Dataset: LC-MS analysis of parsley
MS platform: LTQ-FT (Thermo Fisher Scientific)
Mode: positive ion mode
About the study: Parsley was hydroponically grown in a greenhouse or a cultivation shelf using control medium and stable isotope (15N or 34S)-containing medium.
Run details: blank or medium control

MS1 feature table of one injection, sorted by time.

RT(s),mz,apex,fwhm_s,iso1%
4604,394.915,9.6e3,27,-
4604,1105.723,8.5e3,21,-
4604,552.860,7.6e3,12,-
4604,376.288,7.1e3,59,-
4604,328.275,7.0e3,45,-
4604,921.445,6.8e3,14,-
4604,460.730,6.2e3,25,-
4604,368.585,5.8e3,27,-
4604,502.602,5.3e3,12,-
4606,342.254,6.2e3,12,-
4608,359.261,1.3e4,82,-
4610,345.282,6.7e3,35,-
4612,325.256,9.3e3,16,17
4612,425.297,6.6e3,38,-
4614,691.106,1.9e4,14,-
4614,789.834,1.1e4,42,-
4614,1105.755,8.7e3,23,-
4614,921.469,7.5e3,10,-
4616,691.119,1.8e4,14,-
4616,502.639,1.3e4,16,-
4616,789.847,1.0e4,10,-
4616,383.259,6.9e3,58,-
4616,425.309,6.6e3,23,-
4618,1382.164,9.4e3,16,-
4620,614.338,2.0e4,13,-
4620,552.910,1.6e4,10,-
4620,502.646,1.1e4,19,-
4620,789.860,1.0e4,8,-
4620,552.921,6.7e3,21,-
4620,425.315,6.4e3,13,-
4620,460.757,5.8e3,13,-
4622,691.131,1.7e4,10,-
4622,552.904,1.6e4,19,-
4622,394.936,8.1e3,10,-
4622,368.605,5.8e3,13,-
4624,324.207,1.0e4,25,-
4628,614.313,1.9e4,21,-
4628,552.878,1.5e4,19,-
4628,376.288,8.1e3,36,-
4628,425.290,6.4e3,13,-
4630,325.256,1.0e4,19,-
4630,394.927,9.8e3,46,-
4630,368.601,7.4e3,29,-
4633,691.101,1.8e4,30,-
4633,425.302,6.9e3,32,-
4633,460.741,6.1e3,28,-
4633,345.282,5.8e3,25,-
4635,552.887,1.9e4,19,-
4635,328.274,6.4e3,21,-
4636,691.092,1.3e4,9,-
4636,614.299,9.5e3,15,-
4636,552.869,8.1e3,11,-
4636,254.089,5.6e3,29,-
4636,344.269,5.3e3,54,-
4639,394.922,8.3e3,28,-
4639,1348.918,5.7e3,21,-
4641,502.626,1.3e4,61,-
4641,368.595,6.3e3,25,-
4643,653.535,7.3e3,29,-
4643,460.746,6.8e3,8,-
4645,325.255,9.7e3,42,-
4645,342.254,8.8e3,54,-
4650,552.908,1.8e4,23,-
4650,425.320,6.1e3,15,-
4650,328.274,5.8e3,13,-
4652,502.632,1.3e4,40,-
4652,324.207,1.1e4,17,33
4652,345.282,5.3e3,17,-
4654,1382.180,1.0e4,38,-
4654,323.240,6.0e3,25,-
4656,691.132,1.9e4,23,-
4656,502.646,1.2e4,18,-
4656,1105.787,9.3e3,21,-
4656,614.350,8.7e3,21,-
4656,394.935,6.7e3,12,-
4658,552.899,2.0e4,14,-
4658,502.638,1.3e4,16,-
4658,789.848,1.2e4,12,-
4658,394.931,1.1e4,25,-
4658,460.753,6.9e3,23,-
4660,425.309,8.0e3,10,-
4660,368.603,7.8e3,14,-
4660,921.475,7.3e3,40,-
4662,355.230,7.3e3,69,-
4662,614.365,5.3e3,21,-
4664,471.246,6.1e3,27,-
4668,552.878,1.9e4,19,-
4668,502.617,1.3e4,9,-
4668,789.812,1.2e4,13,-
4668,921.444,8.2e3,19,-
4668,394.914,8.1e3,21,-
4668,425.292,6.9e3,9,-
4668,460.733,6.8e3,19,-
4668,368.587,6.6e3,19,-
4670,253.086,2.0e4,19,-
4670,691.088,1.8e4,11,-
4670,382.246,5.2e3,29,-
4672,614.288,1.9e4,19,-
4672,691.069,1.8e4,8,-
4672,552.862,1.6e4,15,-
4672,324.207,1.2e4,31,-
4672,376.288,8.6e3,27,-
4672,368.579,5.4e3,17,-
4674,691.095,1.9e4,39,-
4674,357.245,6.2e3,52,-
4677,359.261,1.2e4,62,-
4677,789.821,1.2e4,25,-
4677,394.918,9.0e3,13,-
4679,552.870,1.4e4,8,-
4679,1105.719,1.1e4,21,-
4679,502.610,9.3e3,19,-
4679,460.721,5.9e3,21,-
4681,614.298,1.7e4,10,-
4681,691.082,1.5e4,10,-
4681,394.905,6.9e3,21,-
4683,345.282,6.3e3,21,-
4685,614.322,2.0e4,8,-
4685,552.883,2.0e4,18,-
4685,614.332,8.2e3,14,-
4685,921.466,7.3e3,12,-
4685,344.270,6.5e3,23,-
4687,1348.918,6.5e3,37,-
4689,502.621,1.2e4,25,-
4689,460.736,6.8e3,39,-
4689,357.245,6.5e3,18,-
4691,552.861,1.5e4,10,-
4693,358.368,8.2e3,147,-
4693,355.230,5.3e3,35,-
4695,512.273,1.2e4,195,-
4695,323.240,6.8e3,52,-
4697,502.630,1.4e4,10,-
4697,425.303,8.3e3,62,-
4697,376.288,7.0e3,39,-
4699,325.256,1.1e4,43,-
4701,383.259,1.2e4,42,-
4703,394.921,9.9e3,22,-
4703,1105.741,9.0e3,37,-
4703,921.459,8.0e3,35,-
4703,460.742,7.8e3,31,-
4703,345.282,6.6e3,18,-
4705,789.831,1.3e4,35,-
4705,1382.151,1.2e4,29,-
4705,368.594,7.3e3,16,-
4708,789.851,9.9e3,12,-
4708,342.254,9.3e3,66,-
4708,394.933,8.5e3,10,-
4708,425.313,6.6e3,22,-
4708,546.597,5.3e3,43,-
4710,357.245,5.9e3,16,-
4710,382.246,5.5e3,20,-
4713,552.866,1.3e4,16,-
4713,614.295,1.3e4,10,-
4713,324.207,1.1e4,51,-
4713,691.078,9.5e3,10,-
4715,502.637,1.4e4,10,-
4715,325.256,1.1e4,20,36
4715,394.930,1.1e4,8,-
4715,425.309,8.5e3,8,-
4715,368.603,7.4e3,12,-
4718,691.118,2.0e4,23,-
4718,789.843,1.2e4,13,-
4718,921.480,6.9e3,12,-
4718,323.240,6.6e3,18,-
4722,253.086,1.9e4,33,-
4722,394.926,1.1e4,47,-
4722,345.282,7.2e3,33,-
4724,368.597,8.0e3,49,-
4728,691.090,2.0e4,46,-
4728,552.874,1.9e4,25,-
4728,502.615,1.4e4,14,-
4728,1382.133,1.1e4,37,-
4728,1105.721,1.1e4,11,-
4728,394.911,1.1e4,23,-
4728,789.812,1.1e4,23,-
4728,425.291,7.6e3,25,-
4732,614.290,1.9e4,10,-
4732,502.604,9.5e3,12,-
4732,368.579,5.5e3,33,-
4734,323.240,8.8e3,27,-
4734,328.275,8.2e3,118,-
4734,552.858,6.5e3,25,-
4738,1105.732,8.2e3,14,-
4738,325.255,8.1e3,19,29
4738,368.588,6.5e3,46,-
4744,376.288,7.8e3,33,-
4747,253.086,1.7e4,25,-
4747,460.739,5.8e3,10,-
4749,789.828,1.2e4,20,-
4749,1105.747,8.7e3,17,-
4749,614.333,7.3e3,10,-
4753,921.435,6.7e3,8,-
4753,1348.918,6.6e3,39,-
4753,357.245,5.4e3,21,-
4755,691.079,2.0e4,15,-
4757,552.851,8.7e3,10,-
4757,394.906,7.9e3,17,-
4757,460.727,5.9e3,33,-
4759,325.256,9.5e3,31,-
4759,376.287,8.8e3,14,-
4759,425.295,7.5e3,33,-
4761,394.916,9.6e3,45,-
4761,460.734,7.8e3,15,-
4761,368.593,7.1e3,19,-
4761,323.240,7.0e3,19,-
4761,382.246,5.5e3,58,-
4763,842.474,8.9e3,27,-
4765,789.824,1.1e4,17,-
4767,376.287,7.3e3,8,-
4769,614.342,1.9e4,10,-
4769,552.922,6.7e3,19,-
4769,345.282,5.7e3,31,-
4772,253.086,1.6e4,33,-
4772,502.643,1.2e4,12,-
4772,460.757,6.7e3,13,-
4774,691.125,1.8e4,15,-
4774,324.207,1.3e4,15,-
4774,789.843,1.2e4,25,-
4774,394.934,9.9e3,21,-
4774,921.489,7.0e3,15,-
4774,425.311,5.8e3,17,-
4778,383.259,8.5e3,72,-
4780,691.086,2.0e4,25,-
4780,789.814,1.3e4,18,-
4780,502.618,1.3e4,52,-
4780,323.240,8.0e3,35,-
4780,691.076,7.4e3,10,-
4782,502.633,1.5e4,29,-
4782,394.924,1.3e4,47,-
4782,368.596,9.0e3,87,-
4782,376.288,7.1e3,15,-
4784,502.611,1.2e4,8,-
4784,394.910,7.5e3,23,-
4784,460.728,6.1e3,21,-
4786,425.296,6.1e3,12,-
4788,552.869,1.1e4,29,-
4788,342.254,1.0e4,72,-
4790,324.207,1.2e4,14,28
4792,325.256,1.2e4,33,-
4796,798.448,8.3e3,18,-
4796,471.246,6.0e3,76,-
4798,502.603,6.1e3,21,-
4800,502.626,1.6e4,27,-
4800,253.086,1.4e4,14,-
4800,1105.729,1.0e4,49,-
4800,425.300,7.8e3,21,-
4800,921.456,7.7e3,21,-
4802,789.830,1.2e4,35,-
4802,325.256,1.2e4,29,-
4802,394.927,7.3e3,25,-
4802,198.185,5.7e3,85,-
4804,342.254,9.0e3,27,-
4807,614.298,2.0e4,21,-
4807,552.872,1.7e4,21,-
4807,394.909,9.1e3,8,-
4807,323.240,6.9e3,16,-
4809,328.275,8.6e3,85,-
4809,460.747,6.4e3,37,-
4811,614.332,1.5e4,21,-
4811,359.261,1.4e4,163,-
4811,552.900,1.2e4,6,-
4811,324.207,1.1e4,21,-
4811,691.121,1.0e4,25,-
4811,383.259,1.0e4,35,-
4813,314.342,1.4e4,16,29
4813,376.287,9.1e3,47,-
4817,1105.749,9.5e3,29,-
4817,1348.919,7.7e3,39,-
4819,552.895,1.7e4,25,-
4819,425.307,5.4e3,19,-
4819,552.907,5.4e3,16,-
4821,552.861,1.1e4,17,-
4821,691.068,8.4e3,19,-
4823,754.423,7.3e3,25,-
4825,691.081,2.0e4,15,-
4825,344.270,5.6e3,18,-
4827,552.866,2.0e4,6,-
4827,502.606,1.2e4,21,-
4827,394.908,9.9e3,21,-
4827,323.240,7.8e3,21,-
4827,460.725,6.5e3,23,-
4827,368.582,5.9e3,25,-
4831,342.254,1.1e4,27,-
4833,383.258,7.0e3,10,-
4833,614.339,5.3e3,23,-
4835,789.812,1.3e4,25,-
4835,376.288,1.0e4,21,-
4835,921.439,8.3e3,41,-
4835,358.368,8.1e3,18,-
4835,425.291,6.9e3,41,-
4835,460.733,6.5e3,68,-
4837,691.091,2.0e4,29,-
4837,345.282,6.3e3,33,-
4839,502.615,1.4e4,27,-
4839,368.586,7.2e3,41,-
4839,382.246,6.5e3,50,-
4841,460.740,8.2e3,105,-
4841,325.255,7.8e3,31,-
4841,886.500,5.6e3,19,39
4844,394.918,1.2e4,93,-
4844,1105.725,9.4e3,12,-
4844,198.185,5.4e3,43,-
4848,323.240,8.8e3,33,-
4848,502.610,6.9e3,15,-
4848,368.591,6.7e3,58,-
4850,502.623,1.3e4,39,-
4856,921.456,8.5e3,33,-
4858,358.368,1.0e4,31,-
4858,383.259,6.7e3,23,-
4860,324.207,1.1e4,19,-
4860,1105.743,1.0e4,56,-
4860,425.300,8.0e3,23,-
4864,394.925,9.4e3,43,-
4866,328.275,8.6e3,19,-
4866,425.305,7.7e3,19,-
4866,460.743,6.7e3,50,-
4868,376.288,9.5e3,72,-
4871,483.723,8.0e3,482,-
4873,502.617,1.4e4,17,-
4873,502.631,1.2e4,27,-
4873,325.256,8.6e3,19,-
4873,323.240,7.8e3,10,-
4875,842.474,8.7e3,19,-
4879,345.282,6.1e3,17,-
4881,359.261,1.5e4,104,23
4881,552.908,1.3e4,14,-
4881,502.646,8.9e3,16,-
4881,1348.918,6.7e3,43,-
4883,614.342,1.0e4,14,-
4883,323.240,8.4e3,23,-
4883,368.596,8.3e3,50,-
4883,691.135,5.9e3,16,-
4885,502.638,1.4e4,14,-
4885,789.851,1.2e4,21,-
4885,1382.195,1.1e4,17,-
4885,358.368,1.0e4,37,-
4885,368.604,8.5e3,46,-
4885,425.311,6.9e3,29,-
4887,460.752,7.8e3,39,-
4887,325.256,6.3e3,12,-
4889,552.890,2.0e4,13,-
4889,639.557,6.9e3,17,-
4889,460.745,6.5e3,6,-
4889,425.303,6.1e3,15,-
4891,512.273,9.7e3,91,-
4891,639.556,6.6e3,126,-
4893,614.295,1.1e4,29,-
4893,368.586,5.6e3,19,-
4893,355.230,5.4e3,31,-
4895,502.621,1.2e4,15,-
4895,1382.156,1.1e4,85,-
4897,614.306,1.9e4,10,-
4897,691.084,1.7e4,15,-
4897,324.207,1.2e4,52,29
4897,502.612,9.6e3,13,-
4900,552.883,1.5e4,19,-
4900,394.918,9.3e3,17,-
4900,382.246,7.5e3,56,-
4900,325.255,7.1e3,23,-
4900,368.590,6.4e3,8,-
4900,798.448,5.2e3,21,-
4904,345.282,6.5e3,52,-
4904,614.279,5.7e3,23,-
4908,328.274,9.3e3,12,-
4910,383.259,5.8e3,67,-
4912,1105.766,8.4e3,23,-
4912,325.256,6.2e3,21,-
4914,198.185,6.1e3,56,-
4916,328.274,1.1e4,29,-
4916,552.877,9.2e3,10,-
4918,502.639,1.5e4,52,-
4918,342.254,1.2e4,25,-
4918,376.288,9.2e3,11,-
4918,323.240,8.0e3,29,-
4918,1123.283,5.5e3,23,-
4922,614.350,1.8e4,23,-
4922,691.143,1.5e4,19,-
4922,552.929,1.2e4,10,-
4922,253.086,1.2e4,58,-
4927,1348.918,7.7e3,25,-
4927,325.256,6.7e3,12,-
4929,789.855,1.3e4,50,-
4931,342.254,1.1e4,10,-
4931,460.747,8.2e3,17,-
4933,502.631,1.3e4,36,-
4933,394.927,1.1e4,21,-
4933,921.472,7.9e3,25,-
4933,614.300,6.3e3,12,-
4935,471.246,5.4e3,44,-
4937,345.282,6.2e3,29,-
4937,357.245,5.2e3,106,-
4939,324.207,1.2e4,23,-
4939,323.240,9.9e3,25,-
4939,460.755,7.7e3,56,-
4941,552.880,2.0e4,19,-
4941,502.622,1.2e4,17,-
4941,325.256,6.3e3,19,-
4943,481.135,1.2e4,414,-
4943,328.275,9.5e3,44,-
4943,502.612,7.3e3,11,-
4945,691.125,2.1e4,29,-
